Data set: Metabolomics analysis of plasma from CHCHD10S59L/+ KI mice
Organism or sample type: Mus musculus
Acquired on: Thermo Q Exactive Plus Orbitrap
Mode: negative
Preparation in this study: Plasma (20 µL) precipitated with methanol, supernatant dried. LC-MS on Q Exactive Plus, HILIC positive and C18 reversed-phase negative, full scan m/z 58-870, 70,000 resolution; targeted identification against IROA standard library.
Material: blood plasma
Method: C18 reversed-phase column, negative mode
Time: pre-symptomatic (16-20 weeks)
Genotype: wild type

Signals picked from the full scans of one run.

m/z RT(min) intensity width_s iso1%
265.021 0.84 6.3e5 2 -
305.961 0.84 4.9e5 4 -
147.029 0.84 3.4e5 4 -
97.028 0.84 3.2e5 3 -
263.039 0.84 2.3e5 2 -
181.071 0.84 1.4e6 2 -
104.034 0.84 1.4e6 4 -
242.080 0.84 1.4e6 4 -
412.032 0.84 1.0e6 2 22
125.023 0.84 9.5e5 3 -
289.987 0.84 7.3e5 3 -
182.056 0.84 5.9e5 3 -
83.013 0.84 5.9e5 3 -
186.938 0.84 3.9e5 3 -
112.015 0.84 3.1e5 3 -
102.055 0.84 3.0e5 3 -
286.875 0.84 3.0e5 2 -
381.111 0.84 2.8e5 3 -
293.012 0.84 2.8e5 2 -
205.052 0.84 2.2e5 3 -
379.914 0.84 2.0e5 1 -
387.165 0.84 1.9e5 2 -
250.021 0.85 1.2e6 2 -
307.085 0.85 9.2e5 2 -
284.099 0.85 8.9e5 3 -
200.017 0.85 8.3e5 2 -
237.973 0.85 8.1e5 3 -
79.956 0.85 6.9e5 1 -
295.953 0.85 6.9e5 2 -
248.918 0.85 6.2e5 2 -
115.039 0.85 4.4e5 3 -
344.983 0.85 4.2e5 1 -
285.082 0.85 3.8e5 2 -
331.014 0.85 3.7e5 1 -
311.954 0.85 3.6e5 2 -
368.878 0.85 3.4e5 2 -
279.027 0.85 2.8e5 2 -
259.940 0.85 2.7e5 4 -
301.009 0.85 2.7e5 2 -
169.985 0.85 2.6e5 3 -
162.076 0.85 2.3e5 3 -
374.886 0.85 2.3e5 2 -
239.077 0.85 2.3e5 2 -
287.050 0.85 2.3e5 1 -
140.979 0.85 2.2e5 1 -
99.044 0.85 2.1e5 3 -
250.093 0.85 2.0e5 1 -
159.077 0.85 1.2e6 2 -
154.061 0.85 1.1e6 4 -
180.930 0.85 1.0e6 2 -
214.048 0.85 1.0e6 2 -
289.945 0.85 9.0e5 2 -
354.152 0.85 8.3e5 3 -
189.087 0.85 8.1e5 2 -
99.007 0.85 7.7e5 4 -
91.002 0.85 7.6e5 1 -
345.021 0.85 7.2e5 2 -
365.005 0.85 6.7e5 2 -
114.030 0.85 6.6e5 2 -
306.898 0.85 5.6e5 2 -
311.927 0.85 5.5e5 1 -
125.006 0.85 5.5e5 2 -
393.930 0.85 5.2e5 2 -
129.018 0.85 4.9e5 2 -
389.134 0.85 4.7e5 1 -
422.061 0.85 4.7e5 2 -
280.104 0.85 4.4e5 2 -
277.973 0.85 4.1e5 2 -
139.984 0.85 3.9e5 2 -
322.872 0.85 3.8e5 2 -
363.941 0.85 3.3e5 2 -
312.131 0.85 3.0e5 2 -
125.034 0.85 2.8e5 2 -
531.990 0.85 2.8e5 1 -
125.003 0.85 2.7e5 1 -
346.988 0.85 2.7e5 2 -
311.110 0.85 2.5e5 1 -
454.035 0.85 2.3e5 2 -
360.958 0.85 2.3e5 1 -
385.954 0.85 2.1e5 2 -
224.067 0.85 1.9e5 2 -
207.051 0.86 1.3e6 3 -
75.007 0.86 1.2e6 4 -
300.890 0.86 8.6e5 2 -
160.061 0.86 8.4e5 2 -
271.067 0.86 8.3e5 1 -
175.024 0.86 8.1e5 4 -
238.910 0.86 5.0e5 1 -
266.906 0.86 4.9e5 1 -
547.170 0.86 4.9e5 2 -
358.870 0.86 4.8e5 1 -
396.955 0.86 4.7e5 1 -
409.904 0.86 4.4e5 2 -
68.994 0.86 4.1e5 3 -
373.099 0.86 4.0e5 2 -
114.018 0.86 3.6e5 2 -
369.980 0.86 3.2e5 2 -
148.024 0.86 3.0e5 2 -
357.933 0.86 2.7e5 2 -
296.992 0.86 2.6e5 1 -
